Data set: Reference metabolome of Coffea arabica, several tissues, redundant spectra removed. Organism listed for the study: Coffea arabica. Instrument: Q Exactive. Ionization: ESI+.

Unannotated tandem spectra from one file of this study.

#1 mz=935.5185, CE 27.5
85.028 5
97.027 4
405.137 5
413.178 9
497.308 7
575.230 13
659.361 8
669.418 5
831.470 100
935.518 35

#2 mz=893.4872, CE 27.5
67.054 5
85.028 4
109.100 5
243.084 4
413.178 11
541.225 6
551.284 8
723.392 100
779.419 4
893.485 20

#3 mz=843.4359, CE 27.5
61.030 5
67.056 8
81.072 4
85.030 4
109.103 6
349.199 8
413.179 11
567.278 10
739.387 100
843.442 29

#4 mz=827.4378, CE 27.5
67.054 8
81.069 4
85.028 4
97.028 4
109.100 7
184.073 14
413.179 13
551.283 8
723.392 100
724.397 4

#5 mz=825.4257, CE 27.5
61.029 4
67.055 9
81.034 3
85.029 4
97.029 5
109.102 9
413.178 13
549.267 7
721.377 100
825.414 12

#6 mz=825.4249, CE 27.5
61.029 4
67.055 10
81.071 4
85.029 4
97.029 4
109.102 9
413.178 14
549.267 6
721.377 100
825.421 10

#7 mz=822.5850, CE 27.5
60.082 6
67.055 4
71.074 4
81.071 4
86.097 31
125.000 22
184.073 100
291.196 5
335.258 5
625.447 5

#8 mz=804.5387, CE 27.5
57.071 9
60.082 6
71.086 7
85.102 5
86.097 28
89.060 5
125.000 19
133.086 4
184.073 100
804.536 5

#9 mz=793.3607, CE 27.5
267.090 4
283.087 2
285.101 4
485.169 2
611.304 2
689.314 100
690.318 4
793.363 11

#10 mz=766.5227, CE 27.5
60.082 6
71.074 3
86.097 29
98.985 2
104.108 2
125.000 18
184.073 100
716.486 10

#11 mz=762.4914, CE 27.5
60.082 6
71.074 3
86.097 29
98.985 3
125.000 20
184.073 100
712.455 8

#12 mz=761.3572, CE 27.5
109.102 6
185.042 8
301.090 18
373.111 8
385.183 9
413.179 17
429.174 6
485.198 11
657.309 100
761.357 24
